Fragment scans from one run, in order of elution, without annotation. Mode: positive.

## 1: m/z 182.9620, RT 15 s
105.0039, 7 | 105.0370, 7 | 109.0760, 7 | 114.8936, 7 | 116.9884, 10 | 134.9987, 87 | 136.0002, 12 | 140.9608, 6 | 143.0186, 8 | 144.9832, 9 | 153.0092, 50 | 156.9753, 12 | 158.9720, 87 | 162.9937, 100 | 163.9949, 10 | 172.9783, 19 | 176.9401, 6 | 176.9825, 66

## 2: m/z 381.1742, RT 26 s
52.0401, 4 | 69.9368, 4 | 80.1019, 4 | 83.8970, 4 | 83.9581, 4 | 89.8802, 4 | 265.7257, 4 | 322.1350, 11 | 345.1588, 4 | 381.1748, 100

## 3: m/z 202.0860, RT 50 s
156.0813, 15 | 178.0736, 4 | 178.9700, 12 | 184.0757, 100 | 202.0861, 52

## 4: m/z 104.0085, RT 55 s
56.9652, 3 | 58.0655, 3 | 60.9868, 11 | 78.9972, 19 | 84.9599, 6 | 97.0076, 100 | 99.0032, 6

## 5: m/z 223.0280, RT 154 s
56.9650, 7 | 154.0267, 6 | 187.0093, 6 | 188.0416, 8 | 205.0173, 35 | 223.0278, 100

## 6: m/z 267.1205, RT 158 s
56.9877, 7 | 117.8990, 7 | 245.0296, 8 | 267.1199, 100

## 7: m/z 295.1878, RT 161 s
63.9014, 5 | 104.1110, 5 | 117.9282, 6 | 150.0971, 6 | 295.1878, 100

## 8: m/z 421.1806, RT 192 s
56.9856, 3 | 97.1014, 4 | 166.9604, 4 | 189.1126, 8 | 220.9554, 4 | 233.0759, 100 | 234.0801, 7 | 243.8554, 4 | 251.0875, 17 | 339.1719, 9 | 342.2077, 5 | 373.1838, 7 | 377.1440, 5 | 383.1649, 45 | 401.1758, 25 | 421.1770, 9

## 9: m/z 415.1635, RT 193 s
209.0478, 3 | 227.0589, 32 | 245.0696, 100 | 246.0733, 4 | 263.0802, 46 | 264.0836, 2 | 415.1632, 23

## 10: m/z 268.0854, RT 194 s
107.0489, 5 | 171.0329, 7 | 189.0429, 5 | 209.0488, 6 | 221.0958, 3 | 227.0588, 49 | 228.0617, 2 | 245.0696, 100 | 246.0729, 5 | 249.0900, 2 | 263.0803, 31 | 264.0841, 3

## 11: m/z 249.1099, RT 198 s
105.0696, 7 | 123.0440, 20 | 128.1435, 7 | 133.1008, 10 | 175.1116, 25 | 203.1439, 9 | 206.0461, 11 | 226.7391, 7 | 231.1383, 11 | 249.1100, 100

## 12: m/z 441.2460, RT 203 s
51.6398, 6 | 70.4512, 7 | 81.0600, 7 | 274.5998, 8 | 441.2438, 100

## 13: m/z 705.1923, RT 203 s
75.0169, 4 | 108.9109, 5 | 147.1847, 5 | 295.0978, 7 | 331.0913, 16 | 346.2396, 6 | 355.0771, 7 | 375.0811, 100 | 376.0846, 18

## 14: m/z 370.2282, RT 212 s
122.9959, 13 | 150.1791, 11 | 177.0143, 11 | 370.2263, 100

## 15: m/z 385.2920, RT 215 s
276.1948, 5 | 279.9330, 5 | 367.1758, 7 | 385.2919, 100

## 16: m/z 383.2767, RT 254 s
55.0503, 3 | 70.9510, 3 | 111.1496, 3 | 130.8847, 3 | 247.0290, 3 | 319.0613, 4 | 337.0757, 9 | 355.0862, 15 | 356.0924, 4 | 383.2784, 100

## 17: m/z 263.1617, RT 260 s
64.9778, 10 | 87.9748, 6 | 107.0853, 7 | 109.1006, 7 | 245.1562, 10 | 263.1616, 100

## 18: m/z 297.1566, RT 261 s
67.0545, 8 | 81.0700, 17 | 109.1011, 10 | 133.0646, 8 | 147.0652, 10 | 232.9274, 12 | 271.0636, 12 | 279.2312, 11 | 297.1575, 100

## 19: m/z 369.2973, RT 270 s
64.5616, 5 | 117.2614, 7 | 247.2231, 9 | 369.2980, 100

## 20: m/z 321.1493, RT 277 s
205.2209, 4 | 258.1585, 5 | 262.0831, 4 | 290.1481, 33 | 291.1509, 5 | 300.2379, 4 | 321.1492, 100

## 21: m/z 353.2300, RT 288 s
166.0190, 4 | 335.2179, 6 | 353.2298, 100

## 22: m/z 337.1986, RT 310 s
64.9779, 4 | 337.1987, 100

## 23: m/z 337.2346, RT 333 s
64.9774, 5 | 337.2344, 100

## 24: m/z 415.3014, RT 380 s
65.9311, 6 | 115.0365, 38 | 119.0856, 18 | 160.0418, 5 | 246.8145, 5 | 278.0888, 6 | 314.2504, 8 | 324.6616, 5 | 397.3099, 10 | 415.3035, 100

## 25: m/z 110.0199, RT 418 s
55.0546, 3 | 67.0545, 6 | 69.0702, 4 | 72.9374, 4 | 77.9990, 14 | 81.0700, 3 | 87.0041, 100 | 88.0043, 9 | 90.9478, 2 | 96.0093, 8 | 97.0096, 6

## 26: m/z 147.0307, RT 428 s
64.9275, 4 | 97.0075, 7 | 102.0622, 2 | 105.0699, 5 | 105.9541, 4 | 106.0049, 3 | 112.8402, 2 | 119.0846, 4 | 122.0192, 5 | 123.9643, 29 | 124.0149, 100 | 142.0252, 11 | 147.0313, 4

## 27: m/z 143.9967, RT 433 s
56.9653, 8 | 61.0074, 2 | 62.9295, 5 | 70.0128, 20 | 79.0180, 100 | 84.9598, 18 | 88.0232, 42 | 103.9555, 2 | 120.9650, 4 | 121.9661, 21 | 122.0192, 13

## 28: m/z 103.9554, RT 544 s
58.0656, 18 | 59.0314, 6 | 62.9295, 100 | 89.1014, 6

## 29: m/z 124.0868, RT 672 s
83.0604, 6 | 124.0869, 100

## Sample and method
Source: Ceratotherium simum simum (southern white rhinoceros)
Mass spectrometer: Q Exactive
Preparation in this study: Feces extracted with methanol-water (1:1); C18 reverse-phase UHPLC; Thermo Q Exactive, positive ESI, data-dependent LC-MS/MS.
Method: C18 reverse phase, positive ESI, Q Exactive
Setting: zoo
Extract: methanol-water (1:1)
Latitude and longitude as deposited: 32.88 N, 117.23 W
Health: healthy
Material: feces
Sex: female
Data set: SD Zoo - Rhino fecal samples 2019
Repository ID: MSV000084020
